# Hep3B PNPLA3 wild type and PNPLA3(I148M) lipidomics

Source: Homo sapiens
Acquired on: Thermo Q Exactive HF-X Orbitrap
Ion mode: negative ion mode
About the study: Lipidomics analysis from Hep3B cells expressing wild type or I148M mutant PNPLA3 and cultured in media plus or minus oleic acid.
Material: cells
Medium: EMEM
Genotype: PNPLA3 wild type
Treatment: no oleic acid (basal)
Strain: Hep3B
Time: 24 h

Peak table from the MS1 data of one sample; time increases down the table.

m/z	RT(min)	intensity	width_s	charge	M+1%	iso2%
1166.5261	14.60	4.4e4	8	-	-	-
599.5289	14.60	4.3e4	15	-	-	-
846.6000	14.61	2.0e5	9	1	59	14
688.5890	14.61	1.9e5	7	1	40	-
679.5515	14.61	9.0e4	20	-	-	-
811.5347	14.63	5.1e4	11	-	-	-
834.5370	14.63	4.1e4	10	-	-	-
1105.5612	14.63	3.8e4	20	-	-	-
824.5441	14.63	3.4e4	36	-	-	-
732.5558	14.64	8.5e4	8	1	50	-
910.6453	14.64	4.3e4	12	-	-	-
230.9859	14.64	3.6e4	25	-	-	-
1452.8935	14.66	1.3e5	11	1	94	55
764.5595	14.66	1.2e5	8	1	66	-
836.5431	14.66	3.9e4	24	-	-	-
667.5138	14.66	3.6e4	24	-	-	-
214.4454	14.67	6.3e4	15	-	-	-
776.6018	14.67	6.0e4	6	-	-	-
708.6144	14.67	4.8e4	4	-	-	-
816.6110	14.67	4.6e4	9	1	64	-
835.5326	14.67	3.8e4	38	-	-	-
862.5586	14.69	2.7e5	8	1	53	30
214.4494	14.69	8.1e4	9	-	-	-
780.6367	14.69	5.9e4	8	1	50	-
581.1381	14.69	3.6e4	15	-	-	-
897.6318	14.70	3.0e5	17	1	53	-
769.6214	14.70	1.7e5	11	1	51	18
1164.7622	14.70	1.5e5	7	1	80	26
894.6282	14.70	1.3e5	9	1	61	-
930.5456	14.70	9.5e4	7	1	50	-
998.5339	14.70	4.9e4	4	-	-	-
959.6024	14.70	3.9e4	15	1	65	-
228.9938	14.70	3.8e4	25	-	-	-
668.5841	14.72	6.0e4	5	-	-	-
924.5291	14.72	5.4e4	9	-	-	-
965.6195	14.73	9.3e4	16	1	52	-
650.5723	14.73	4.6e4	6	-	-	-
645.4486	14.73	4.2e4	20	-	-	-
1423.8277	14.75	9.5e4	7	1	97	39
737.5792	14.75	7.3e4	15	1	50	-
1508.9188	14.75	6.3e4	7	-	-	-
1309.8357	14.75	6.1e4	12	-	-	-
1391.3131	14.75	6.0e4	6	1	57	-
943.6262	14.75	4.6e4	8	-	-	-
1322.3302	14.75	4.2e4	7	1	107	78
1390.3150	14.75	4.2e4	6	-	-	-
373.0498	14.75	4.0e4	30	-	-	-
223.0280	14.75	3.8e4	6	-	-	-
1397.8516	14.76	4.1e4	6	1	112	-
1249.8148	14.78	3.3e5	8	1	83	33
1168.7563	14.78	6.7e4	7	-	-	-
899.6388	14.78	5.3e4	18	-	-	-
882.6237	14.79	2.6e5	19	1	49	-
1032.7210	14.79	1.6e5	10	1	59	26
275.0764	14.79	4.9e4	30	-	-	-
1033.6071	14.79	4.2e4	17	-	-	-
1317.8034	14.79	3.9e4	6	1	54	-
1305.8403	14.81	1.0e5	6	1	72	31
612.5575	14.81	8.7e4	6	1	41	-
212.9644	14.81	3.8e4	21	-	-	-
624.5575	14.82	1.7e5	9	1	43	-
680.5451	14.82	9.2e4	7	1	35	-
692.5452	14.84	1.7e5	9	1	48	-
876.6251	14.84	9.2e4	8	1	51	-
673.4816	14.85	1.1e5	166	-	-	-
1135.7190	14.85	4.5e4	22	1	81	-
884.6366	14.87	1.5e5	30	-	-	-
1281.8406	14.87	6.1e4	6	1	70	-
1310.8397	14.87	5.1e4	13	-	-	-
803.5890	14.88	2.4e5	5	-	-	-
300.0964	14.88	1.3e5	33	-	-	-
750.5868	14.88	4.8e4	6	1	42	-
221.8784	14.90	5.0e4	36	-	-	-
314.1122	14.90	4.6e4	24	-	-	-
871.5764	14.90	4.3e4	5	-	-	-
682.5995	14.90	4.1e4	4	-	-	-
724.5713	14.90	3.4e4	5	-	-	-
219.8782	14.91	7.6e4	23	-	-	-
1002.7099	14.91	5.8e4	9	-	-	-
1219.8041	14.91	4.5e4	8	1	71	-
676.5890	14.93	1.7e5	7	1	45	12
1132.7717	14.93	1.1e5	6	1	71	24
1168.7519	14.93	8.1e4	7	1	75	45
214.4484	14.93	4.5e4	5	-	-	-
629.4432	14.93	4.3e4	34	-	-	-
206.9420	14.93	3.6e4	26	-	-	-
658.4778	14.93	3.4e4	25	-	-	-
1246.7651	14.94	2.6e5	7	1	65	32
1314.7508	14.94	6.5e4	7	1	90	43
218.8776	14.94	4.5e4	23	-	-	-
888.5747	14.94	3.8e4	8	1	61	-
216.8792	14.96	7.5e4	23	-	-	-
224.8799	14.96	5.7e4	28	-	-	-
1038.6778	14.98	6.2e4	9	1	69	24
782.5710	14.98	3.5e4	11	1	80	-
892.6071	14.99	1.8e5	11	1	63	-
805.6428	14.99	1.7e5	19	1	40	-
820.6094	14.99	1.1e5	22	1	53	-
750.5290	14.99	5.5e4	35	-	-	-
222.8778	15.01	1.2e5	21	-	-	-
